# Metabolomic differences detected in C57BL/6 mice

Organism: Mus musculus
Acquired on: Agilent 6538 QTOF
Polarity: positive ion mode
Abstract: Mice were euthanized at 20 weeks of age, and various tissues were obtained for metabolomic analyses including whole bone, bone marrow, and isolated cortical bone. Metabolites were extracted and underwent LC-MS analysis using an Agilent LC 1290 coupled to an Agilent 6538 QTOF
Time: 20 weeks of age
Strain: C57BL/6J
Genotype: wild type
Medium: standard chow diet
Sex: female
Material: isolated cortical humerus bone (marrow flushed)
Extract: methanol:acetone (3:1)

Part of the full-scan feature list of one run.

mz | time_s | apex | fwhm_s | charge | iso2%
105.951 | 12 | 5.4e4 | 40 | - | -
125.087 | 12 | 1.5e4 | 39 | - | -
148.110 | 12 | 1.5e4 | 40 | 1 | -
430.908 | 12 | 1.1e4 | 39 | - | -
108.077 | 14 | 1.6e4 | 41 | 1 | -
162.123 | 14 | 1.4e4 | 40 | 1 | -
150.123 | 15 | 2.9e4 | 41 | - | -
134.093 | 15 | 1.1e4 | 40 | - | -
261.128 | 15 | 1.1e4 | 40 | 1 | -
212.140 | 19 | 1.2e4 | 40 | - | -
158.959 | 22 | 2.9e4 | 39 | - | -
362.924 | 27 | 1.1e4 | 21 | - | -
294.932 | 29 | 2.0e4 | 39 | - | -
138.097 | 37 | 1.8e4 | 16 | - | -
343.216 | 53 | 1.4e4 | 5 | 1 | -
609.355 | 55 | 2.0e4 | 4 | - | -
565.324 | 55 | 2.0e4 | 8 | - | -
375.210 | 55 | 1.5e4 | 5 | - | -
419.235 | 55 | 1.3e4 | 4 | - | -
537.333 | 59 | 3.1e6 | 5 | 1 | -
560.407 | 59 | 1.6e6 | 4 | 1 | 7
516.380 | 59 | 7.8e5 | 5 | 1 | -
460.262 | 59 | 6.4e5 | 5 | 1 | 5
597.328 | 59 | 2.2e5 | 10 | - | -
445.307 | 59 | 4.0e4 | 5 | - | -
487.353 | 59 | 3.8e4 | 5 | - | -
554.454 | 59 | 3.0e4 | 4 | - | -
510.430 | 59 | 2.9e4 | 4 | - | -
551.314 | 59 | 2.7e4 | 7 | - | -
443.327 | 59 | 2.3e4 | 5 | - | -
697.402 | 59 | 2.0e4 | 5 | - | -
598.484 | 59 | 2.0e4 | 5 | - | -
496.416 | 59 | 1.6e4 | 7 | - | -
741.426 | 59 | 1.4e4 | 7 | - | -
590.420 | 59 | 1.2e4 | 7 | - | -
466.401 | 59 | 1.2e4 | 7 | - | -
642.503 | 59 | 1.1e4 | 10 | - | -
625.385 | 60 | 4.7e6 | 5 | 1 | 7
581.354 | 60 | 3.8e6 | 5 | 1 | -
493.306 | 60 | 1.9e6 | 5 | 1 | 5
620.428 | 60 | 1.6e6 | 7 | 1 | 7
604.438 | 60 | 1.6e6 | 5 | 1 | 8
648.459 | 60 | 1.6e6 | 5 | 1 | 8
576.401 | 60 | 1.1e6 | 5 | 1 | 7
851.391 | 60 | 7.0e5 | 8 | 1 | 16
130.155 | 60 | 5.5e5 | 7 | 1 | -
532.379 | 60 | 4.9e5 | 5 | 1 | 7
449.279 | 60 | 4.3e5 | 7 | 1 | 4
415.208 | 60 | 3.7e5 | 7 | 1 | 6
641.358 | 60 | 3.2e5 | 7 | 1 | 13
400.334 | 60 | 2.2e5 | 5 | 1 | 4
405.255 | 60 | 1.2e5 | 7 | 1 | 5
553.308 | 60 | 1.1e5 | 5 | 1 | 12
119.082 | 60 | 9.3e4 | 7 | 1 | -
473.359 | 60 | 8.8e4 | 5 | 1 | -
428.364 | 60 | 8.1e4 | 5 | 1 | -
426.351 | 60 | 7.4e4 | 5 | 1 | -
791.427 | 60 | 6.4e4 | 5 | 1 | 19
639.360 | 60 | 5.2e4 | 5 | 1 | -
268.205 | 60 | 5.2e4 | 8 | 1 | -
582.495 | 60 | 5.1e4 | 5 | - | -
727.411 | 60 | 4.5e4 | 7 | - | -
807.416 | 60 | 4.3e4 | 7 | 1 | 18
683.385 | 60 | 4.3e4 | 8 | 1 | -
575.408 | 60 | 4.1e4 | 5 | - | -
595.340 | 60 | 4.1e4 | 7 | 1 | -
103.952 | 60 | 3.8e4 | 8 | - | -
377.227 | 60 | 3.7e4 | 26 | 1 | -
771.439 | 60 | 3.6e4 | 8 | 1 | -
313.233 | 60 | 3.2e4 | 7 | 1 | -
515.353 | 60 | 3.1e4 | 5 | - | -
559.378 | 60 | 3.1e4 | 5 | - | -
599.335 | 60 | 3.1e4 | 5 | - | -
509.284 | 60 | 3.0e4 | 10 | - | -
603.404 | 60 | 2.9e4 | 5 | - | -
372.238 | 60 | 2.4e4 | 7 | - | -
135.077 | 60 | 2.3e4 | 5 | - | -
281.133 | 60 | 2.2e4 | 8 | - | -
732.551 | 60 | 2.0e4 | 5 | - | -
164.139 | 60 | 1.9e4 | 5 | - | -
274.271 | 60 | 1.9e4 | 7 | - | -
424.335 | 60 | 1.9e4 | 5 | - | -
230.245 | 60 | 1.9e4 | 7 | - | -
105.951 | 60 | 1.8e4 | 7 | - | -
454.379 | 60 | 1.8e4 | 11 | - | -
471.326 | 60 | 1.8e4 | 7 | - | -
361.229 | 60 | 1.7e4 | 7 | - | -
432.231 | 60 | 1.7e4 | 7 | 1 | -
507.284 | 60 | 1.6e4 | 10 | - | -
331.204 | 60 | 1.5e4 | 5 | - | -
813.405 | 60 | 1.5e4 | 5 | 1 | -
416.328 | 60 | 1.5e4 | 7 | - | -
389.243 | 60 | 1.4e4 | 4 | - | -
614.474 | 60 | 1.3e4 | 10 | - | -
448.335 | 60 | 1.3e4 | 5 | - | -
601.466 | 60 | 1.3e4 | 7 | - | -
829.403 | 60 | 1.3e4 | 7 | - | -
357.255 | 60 | 1.3e4 | 7 | - | -
178.154 | 60 | 1.3e4 | 4 | - | -
212.140 | 60 | 1.3e4 | 7 | - | -
